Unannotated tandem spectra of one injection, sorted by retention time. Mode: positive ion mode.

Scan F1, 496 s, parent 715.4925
256.2155	25
381.9183	22
435.2766	36
459.2319	33
496.5755	22
612.4600	28
622.4141	40
628.7178	23
633.1646	100
640.6759	25
656.4880	32
657.4303	22
661.5745	20
697.5591	70

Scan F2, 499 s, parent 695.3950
208.2419	59
403.1871	28
492.5381	28
597.6683	34
611.5444	74
613.3217	100
617.7051	29
637.3851	80
639.3840	59
651.2453	68
660.5532	56
665.4798	36
677.6013	77
678.7139	42

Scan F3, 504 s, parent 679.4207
336.3510	5
401.2884	5
597.1734	6
618.5329	5
660.8439	5
661.6318	30
662.4647	100

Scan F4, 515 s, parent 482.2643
104.1075	28
167.9806	36
421.2111	90
482.2632	100

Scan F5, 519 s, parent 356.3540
109.1328	12
128.0201	11
139.1145	20
184.0725	32
199.1841	47
229.2487	39
255.2690	100
264.3270	14
268.2294	24
273.9666	52
281.9900	28
298.3069	17
300.3756	86
321.3325	30

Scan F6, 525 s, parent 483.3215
125.1245	17
171.1271	32
213.2148	11
227.2220	100
267.1009	11
283.1674	15
284.2958	11
401.2728	32
422.2334	15
423.3227	18
451.2915	16
465.6725	40
466.4979	60
472.2408	20

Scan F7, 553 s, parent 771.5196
406.1686	8
476.1644	9
528.3150	16
529.2261	52
530.1672	100
641.4224	10
687.0696	8
689.2410	39
703.3148	10
711.1421	23
712.0940	22
713.5575	19
753.4200	8
754.5737	9

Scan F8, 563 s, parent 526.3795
184.0800	34
185.1723	12
283.2916	4
507.4408	71
508.4334	100
509.5238	15

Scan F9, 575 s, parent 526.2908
167.9807	24
465.2376	100
483.2507	6
526.2908	87

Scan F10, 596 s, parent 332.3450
106.0527	12
249.3024	5
252.9518	9
254.1695	6
313.3718	100
314.2863	21
315.3730	9

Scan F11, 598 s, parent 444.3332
304.3704	29
312.2591	37
356.4375	23
359.1620	22
363.2043	18
365.3958	21
370.3134	25
383.4114	21
384.4275	46
386.3512	80
387.2301	18
394.2750	18
426.4669	68
427.3662	100

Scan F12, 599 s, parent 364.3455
253.3095	8
272.3361	100
290.3347	67
345.4007	16
346.3647	58

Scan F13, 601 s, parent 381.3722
97.1021	99
105.9939	100
118.9917	77
128.9545	95
162.7941	85
179.8568	84
210.1583	100
213.8607	91
225.1563	100
252.0183	94
341.7269	81
350.1352	94
361.3858	89

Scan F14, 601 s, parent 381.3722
321.3642	11
364.3903	100

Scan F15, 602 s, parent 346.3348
96.0879	5
121.0594	10
135.0611	8
254.3177	37
272.3253	100
290.3580	16
328.3961	8

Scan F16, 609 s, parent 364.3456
248.2777	4
253.3199	9
290.2244	100
347.2057	6

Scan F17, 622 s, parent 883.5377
443.2830	8
575.3780	7
605.3345	100
606.4042	12
623.7004	4
627.5963	5
631.4745	10
661.4827	54
662.8012	5
840.3194	9
841.2009	6
868.4049	4

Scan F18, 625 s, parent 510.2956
104.1075	12
167.9805	44
449.2421	100
467.2497	6
510.2945	97

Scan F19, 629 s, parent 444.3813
177.0316	17
311.3175	28
312.2780	18
350.2449	24
382.4499	20
384.1304	19
385.1744	14
386.3069	28
387.0893	27
402.3763	19
425.7556	18
426.4288	65
427.2983	100
435.3289	20

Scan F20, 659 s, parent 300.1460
268.2647	2
269.2685	1
287.7511	1
292.1066	1
300.1461	100

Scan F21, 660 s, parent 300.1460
121.0222	5
200.0715	5
223.2441	9
224.1697	7
240.2406	7
241.1169	5
256.1733	7
268.3068	75
269.3049	21
272.3273	6
281.3208	6
282.3392	100
283.2086	25

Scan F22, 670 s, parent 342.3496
122.1024	15
137.0747	15
178.0871	14
219.1795	45
229.1628	14
261.0941	17
274.3297	20
282.0184	22
283.3512	56
297.3676	19
298.0429	29
307.1287	16
314.3812	24
324.2557	100

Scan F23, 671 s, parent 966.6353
656.5845	28
660.1715	47
800.2104	27
875.6317	33
880.2333	56
881.6036	23
893.5898	45
897.7010	65
905.4203	22
908.5585	37
925.3965	41
931.7844	100
948.1802	40
949.7534	42

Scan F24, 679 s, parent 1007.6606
320.2586	39
658.4095	24
715.3738	23
723.3577	38
837.5080	64
862.5980	22
875.6292	41
925.3432	81
945.5121	32
946.8403	33
949.5134	100
951.6656	21
959.7651	34
986.0562	53

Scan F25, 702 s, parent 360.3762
106.0019	19
203.1731	16
218.2010	10
243.1476	20
268.2615	16
275.0477	5
285.7167	5
288.2653	11
296.1085	7
298.2988	6
316.3131	8
316.9886	6
325.1172	10
342.2817	100

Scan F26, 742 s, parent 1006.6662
599.4374	20
653.3180	6
675.4282	9
691.2185	6
709.1964	56
731.3290	10
747.4489	17
764.3045	22
765.2484	100
766.1216	5
803.3587	19
820.0494	24
821.2412	80
877.3071	7

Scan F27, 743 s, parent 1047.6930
663.4130	20
691.1923	18
818.9636	10
884.1583	30
910.0562	92
937.2708	19
965.5552	56
987.7722	69
989.4639	17
1003.5398	40
1011.4484	100
1025.7144	14
1029.8282	98
1038.7837	24

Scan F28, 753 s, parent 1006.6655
337.3660	29
599.3158	37
709.4016	68
747.4766	51
764.6237	100
765.3730	73
821.2955	28
899.3864	30
924.1221	62
925.3008	29
945.2985	36
948.7593	86
963.3995	25
988.8075	41

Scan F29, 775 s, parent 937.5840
259.1881	8
629.3783	10
637.4358	52
659.3915	100
661.4977	10

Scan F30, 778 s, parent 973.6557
463.3669	15
555.2195	100
617.1473	41
635.2599	16
685.6218	28
691.1202	29
715.6408	18
823.6297	20
889.2768	15
892.2104	21
915.7686	35
934.1170	17
938.1305	24
940.8834	13

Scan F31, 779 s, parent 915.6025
250.1805	43
286.9404	37
567.1768	22
633.1827	45
672.7371	24
693.5781	23
741.8572	26
829.5539	29
833.2913	80
847.8722	31
855.6003	81
857.6925	100
883.5012	33
897.5817	41

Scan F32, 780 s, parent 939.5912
630.4546	4
631.4183	13
637.5939	8
638.4475	25
639.4804	20
659.4407	20
660.4335	59
661.4282	100
662.4954	6
663.4802	8

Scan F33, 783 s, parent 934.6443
527.4124	16
583.6362	8
637.4236	10
675.3668	14
692.5624	14
693.4714	26
731.5562	35
748.5275	21
749.3815	100
787.6422	9
805.4070	25
843.8179	12
852.5447	8
899.7527	32

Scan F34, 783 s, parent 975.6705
283.1220	48
286.9622	100
323.3207	46
550.6605	61
619.5098	48
631.4258	70
662.4883	70
715.5355	76
799.6837	51
801.5295	55
803.7708	62
862.5702	49
874.9421	54
917.4399	49

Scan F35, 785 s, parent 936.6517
638.4901	17
658.5476	16
660.4481	29
693.5244	14
694.4256	32
733.4518	41
749.3635	26
750.3292	68
751.3019	100
789.5234	24
845.6620	33
851.5108	85
878.8440	15
901.5992	31

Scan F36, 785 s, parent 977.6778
281.0793	24
525.3392	43
685.3295	100
692.1915	29
699.3595	25
717.5352	50
848.3297	28
851.7650	51
876.2679	41
892.6739	29
919.7869	36
921.5856	27
933.4321	73
945.7750	28

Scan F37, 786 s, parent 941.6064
631.4855	5
632.5042	10
633.5853	5
661.5225	40
662.5004	100
663.4769	34

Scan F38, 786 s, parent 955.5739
663.3472	33
677.3977	100
695.6823	16
737.3763	14
839.5980	14
873.2152	13
884.3914	12
897.5895	20
898.4488	23
899.5114	43
911.2959	13
925.4170	20
927.7143	16
937.6633	33

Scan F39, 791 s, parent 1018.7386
515.2167	21
574.2388	12
583.3929	22
695.4927	27
726.4662	18
824.4999	22
857.7720	18
899.4807	19
920.9951	21
933.1483	29
955.6396	100
956.8800	20
957.6395	20
958.6117	96

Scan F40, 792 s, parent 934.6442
527.3372	31
637.1752	14
692.4230	32
693.3133	62
731.5380	100
748.2375	27
749.2676	93
749.9219	13
787.4985	13
804.9286	23
805.7225	19
843.6674	12
860.8902	15
899.6849	45

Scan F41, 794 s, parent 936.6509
529.3973	16
659.5903	32
661.5150	21
694.7898	30
695.7001	17
732.5936	22
733.6228	38
748.6300	14
749.4282	25
750.4627	52
751.4214	100
789.5724	13
806.4720	33
901.5684	33

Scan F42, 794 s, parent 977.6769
329.3223	15
595.1530	24
601.2764	22
621.3336	18
647.3812	26
685.2963	100
699.6428	26
720.7637	21
760.0274	25
773.5635	16
792.5319	28
917.5224	44
920.6596	27
921.3773	21

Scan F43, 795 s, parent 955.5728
677.3901	18
843.6627	17
898.9249	12
899.6567	100

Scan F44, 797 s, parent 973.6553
287.1968	17
418.1690	20
688.2809	23
772.7122	70
819.5318	33
837.1493	31
851.6257	26
855.6364	47
857.6304	46
881.5414	20
892.2941	73
913.5501	100
941.5320	26
943.4576	48

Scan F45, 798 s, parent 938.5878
629.3996	8
630.4774	11
631.5768	8
632.4468	8
637.5071	18
638.4352	30
659.4583	68
660.3934	100
661.4628	46
662.4869	58
856.2691	5
896.7371	13
923.6515	5

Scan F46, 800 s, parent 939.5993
631.4584	8
632.5585	14
639.5702	6
661.4915	87
662.4615	100
855.5580	4
858.5167	20

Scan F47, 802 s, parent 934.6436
371.3229	13
421.3105	12
527.3979	15
693.4645	20
731.4100	18
749.2766	23
787.6579	19
850.1989	20
852.7756	33
874.4951	81
876.3322	22
891.2728	19
899.2134	30
902.5292	100

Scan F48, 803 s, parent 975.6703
349.0559	55
591.3372	66
599.1500	41
647.3476	39
713.6161	28
744.7916	37
799.6418	100
827.5023	65
883.4646	31
893.5005	81
917.4241	31
929.8161	52
943.5720	96
957.7451	52

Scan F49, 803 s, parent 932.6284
575.2896	20
629.7160	15
634.7114	38
672.6078	36
787.4075	96
803.8912	30
813.7800	23
851.4031	32
856.9429	21
872.7228	82
874.8234	100
886.0814	30
894.8769	25
900.3856	53

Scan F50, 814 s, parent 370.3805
227.1618	100
282.2211	5
325.3794	8
328.3187	6
335.2522	4
351.3599	5
352.3492	71
353.3370	60

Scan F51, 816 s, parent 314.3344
81.0878	11
83.0839	6
96.0590	8
109.0136	12
112.1175	7
239.2078	7
242.1668	6
257.8130	15
268.2914	7
269.2120	11
286.3589	24
287.1389	6
296.3584	100
297.3664	12

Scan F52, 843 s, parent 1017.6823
529.5487	55
689.4261	64
752.6101	42
791.6367	37
841.6661	39
877.5134	25
897.6596	31
901.5166	25
935.8305	24
943.4777	55
958.0875	84
959.6271	100
975.2183	47
995.4548	92

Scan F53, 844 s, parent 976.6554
457.2565	32
513.3000	14
563.3166	10
569.4170	21
621.2009	10
622.1649	21
623.1870	100
677.7308	7
678.3412	7
679.1547	60
681.5073	6
734.0000	7
735.1942	33
790.2313	5

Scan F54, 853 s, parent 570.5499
135.1587	73
136.0909	15
149.1611	34
163.1912	23
253.2890	18
292.3006	19
371.3507	47
488.2429	21
489.2955	30
496.7108	100
510.4934	14
514.7819	22
552.5686	45
553.6069	77

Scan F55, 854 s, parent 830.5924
347.8200	15
524.4924	29
570.5460	90
571.6251	100
573.4884	26
602.1651	15
645.5379	48
743.3046	23
744.9792	18
748.3955	34
770.4700	31
771.5679	34
772.4315	23
812.5965	32

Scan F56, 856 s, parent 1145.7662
817.4498	67
825.9717	97
852.5818	72
895.5267	60
1056.7017	67
1059.2097	49
1071.1483	67
1084.5391	71
1085.3409	51
1087.8752	54
1103.2429	99
1114.4584	58
1122.8887	100
1128.1566	59

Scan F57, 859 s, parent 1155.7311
660.1277	51
772.9697	53
791.8428	64
821.6857	61
846.9504	51
858.9140	84
866.3288	50
879.9362	85
1095.6351	66
1105.5913	54
1110.8341	60
1111.6815	100
1123.7054	50
1138.0385	87

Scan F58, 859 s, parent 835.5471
120.9668	9
168.0276	23
266.0050	100
570.5502	30
592.5314	6

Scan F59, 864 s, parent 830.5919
523.6616	19
524.6608	21
570.6813	53
571.7133	100
628.4828	14
645.5599	25
710.5873	19
748.7855	26
770.7205	17
771.6863	18
772.6604	14
787.1237	14
812.0757	47
812.9489	24

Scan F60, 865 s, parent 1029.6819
578.1029	46
640.3497	33
694.5831	48
719.4874	37
738.6010	33
756.8126	90
781.7282	42
805.5770	40
955.7294	54
961.6174	100
969.7784	53
972.5767	51
999.4442	46
1012.0099	78

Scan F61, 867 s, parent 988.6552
469.1719	31
525.2584	18
563.2223	7
581.2839	16
633.2314	6
634.1708	13
635.2412	100
689.8312	9
690.6952	26
691.3977	32
693.6010	7
745.6904	7
747.1270	18
802.9579	5

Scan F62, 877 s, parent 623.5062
91.0546	55
93.0703	45
95.0859	92
105.0702	33
107.0860	31
109.1017	38
117.0701	33
119.0860	47
121.1015	24
123.1173	20
131.0862	43
133.1013	20
145.1017	28
623.5018	100

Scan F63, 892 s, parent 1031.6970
542.9428	16
666.6406	14
699.2272	12
913.6373	12
924.8585	12
938.3617	15
949.6437	21
969.6024	11
971.5050	100
973.3792	25
995.6825	17
1003.6863	11
1013.8705	69
1014.8507	10

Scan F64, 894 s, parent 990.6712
471.2072	35
527.2769	22
563.2578	7
583.3134	27
635.1248	7
636.2356	22
637.2097	100
691.5708	7
692.7036	33
693.3569	38
695.4586	7
731.5020	7
748.6114	18
749.4359	18

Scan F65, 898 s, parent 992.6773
471.2811	19
472.2700	27
584.4371	22
585.4449	21
636.7205	23
637.5454	60
638.4060	100
639.3135	58
693.5844	29
694.3661	48
695.2933	51
749.7836	20
750.6514	22
751.3707	19

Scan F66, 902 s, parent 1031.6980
464.1373	24
751.2531	21
755.2679	18
766.0274	21
767.6385	30
879.7211	60
929.3882	24
947.0200	21
971.6751	100
987.2343	45
989.9283	25
995.5126	20
1010.7961	29
1013.3870	37

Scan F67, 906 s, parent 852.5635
184.0741	100
274.9136	5
286.9912	43
305.0000	6
551.8156	4
765.4440	17
799.2081	5

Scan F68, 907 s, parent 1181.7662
564.4384	67
605.6071	41
830.8601	64
896.7944	100
903.7692	89
904.4438	41
989.0307	37
1068.9158	67
1103.8103	52
1121.8867	75
1122.7988	72
1138.6721	55
1163.8854	47
1164.7732	47

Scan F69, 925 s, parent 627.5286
269.1505	5
270.2573	5
339.2557	73
340.2586	100
341.2775	40
394.2953	4

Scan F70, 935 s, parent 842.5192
265.9735	100
577.5212	55
697.4184	22
744.5741	12

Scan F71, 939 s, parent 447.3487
85.0548	39
86.0945	10
99.1382	32
141.0578	100
142.1454	59
148.9589	12
286.9945	4
288.9862	55
290.0712	75
307.2458	21
308.2097	41

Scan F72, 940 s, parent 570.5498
121.1220	4
123.1531	5
135.0848	10
137.0748	4
158.2025	4
225.2114	45
254.3042	21
272.3149	100
328.3597	12
496.5654	11

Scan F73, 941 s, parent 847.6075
459.2725	69
483.3301	34
506.3447	36
509.2450	100
517.2713	40
565.4124	36
604.6499	50
662.6448	74
735.6100	70
746.6931	54
787.3712	36
788.7206	43
789.4968	87
829.6319	42

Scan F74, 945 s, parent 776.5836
184.0259	42
504.3862	46
522.3491	100
593.4675	6
717.4636	18
758.4995	7

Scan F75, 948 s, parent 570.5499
135.1047	22
137.1529	8
151.1104	10
153.1294	6
207.2062	11
225.1893	100
328.3717	24
496.6941	22
514.6218	8

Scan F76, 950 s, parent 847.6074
222.0803	17
283.0535	18
284.0039	9
454.4216	10
506.3264	9
507.3772	8
564.6609	7
570.6428	12
575.5614	8
587.6390	10
745.5615	8
746.5847	20
789.4385	100
828.7581	9

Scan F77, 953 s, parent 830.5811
266.0120	14
346.3533	7
524.4882	14
565.6101	22
570.5567	97
571.6096	18
645.5569	14
725.4325	8
743.5236	100
771.6293	11
772.5268	20
794.1506	9
812.1409	11
813.0070	19

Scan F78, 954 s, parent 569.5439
121.0944	4
123.1076	6
137.1500	6
225.1534	42
253.2970	16
271.3176	100
495.6820	8

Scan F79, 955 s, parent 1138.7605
163.1125	10
219.1754	53
286.9915	8
415.1776	18
471.2401	12
527.3009	9
563.2307	100
619.2928	69
675.3560	82
711.2817	11
731.4187	92
787.4811	34
843.5428	31
899.6009	7

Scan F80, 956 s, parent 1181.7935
593.3799	100
874.7797	59
875.6290	81
877.4075	53
903.5309	67
905.4550	57
929.8945	60
939.7025	85
992.5501	51
1080.5120	63
1081.6976	77
1095.4113	68
1124.7650	57
1163.1802	47

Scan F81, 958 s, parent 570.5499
121.0821	7
123.1140	6
135.0537	12
149.1042	8
225.1748	49
226.1875	16
254.2538	22
255.2470	6
272.3083	100
273.3153	46
328.3513	12
329.3958	8
496.5287	7
497.6685	9

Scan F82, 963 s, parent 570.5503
135.1474	10
149.0841	7
153.0537	5
225.1939	47
254.3041	19
271.3393	6
272.3340	100
328.3289	13
496.5627	13

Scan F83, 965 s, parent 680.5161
184.0742	100
185.0778	28
186.0787	13

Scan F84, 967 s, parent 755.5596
184.0741	100
185.0776	15
272.2977	5
299.2580	4
570.5498	62

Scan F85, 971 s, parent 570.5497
121.0746	6
123.1673	7
135.0896	9
137.0870	6
149.0865	6
158.1538	4
207.2632	5
225.2043	47
254.2747	21
272.3040	100
328.3406	14
496.5699	12

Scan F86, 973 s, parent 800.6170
146.9825	39
184.0741	16
340.2958	4
459.2500	12
460.2556	12
461.2562	14
470.2663	5
513.2409	6
570.5447	4
595.4728	20
617.4561	100
712.4913	40
713.4940	43
741.4519	17

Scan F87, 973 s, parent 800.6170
459.2999	7
460.2609	13
461.3053	14
570.6845	5
617.5100	18
712.5656	42
713.5582	22
740.5724	11
741.5009	100

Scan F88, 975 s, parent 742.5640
184.0357	100
535.7692	5
570.6107	13
618.4467	31
683.6404	14
687.0997	4
724.6403	10
725.6267	5

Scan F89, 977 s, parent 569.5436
121.0087	6
135.1274	10
151.1040	5
163.1667	5
207.2386	5
225.2318	42
271.2789	100
327.3217	14
495.6666	11

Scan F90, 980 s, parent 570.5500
121.0421	6
123.0957	5
135.0507	10
137.1799	5
149.0517	5
225.1640	50
226.1776	14
254.2230	21
255.2876	7
272.2864	100
273.2873	35
496.5527	11
497.5336	8
570.5510	20

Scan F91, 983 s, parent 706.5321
184.0743	100
185.0779	27
186.0788	12

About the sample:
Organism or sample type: Homo sapiens
MS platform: LTQ Orbitrap Velos
Material: cells
Strain: HEK293T
Treatment: viral protein NSP12 plasmid
Time: 48 h
Project: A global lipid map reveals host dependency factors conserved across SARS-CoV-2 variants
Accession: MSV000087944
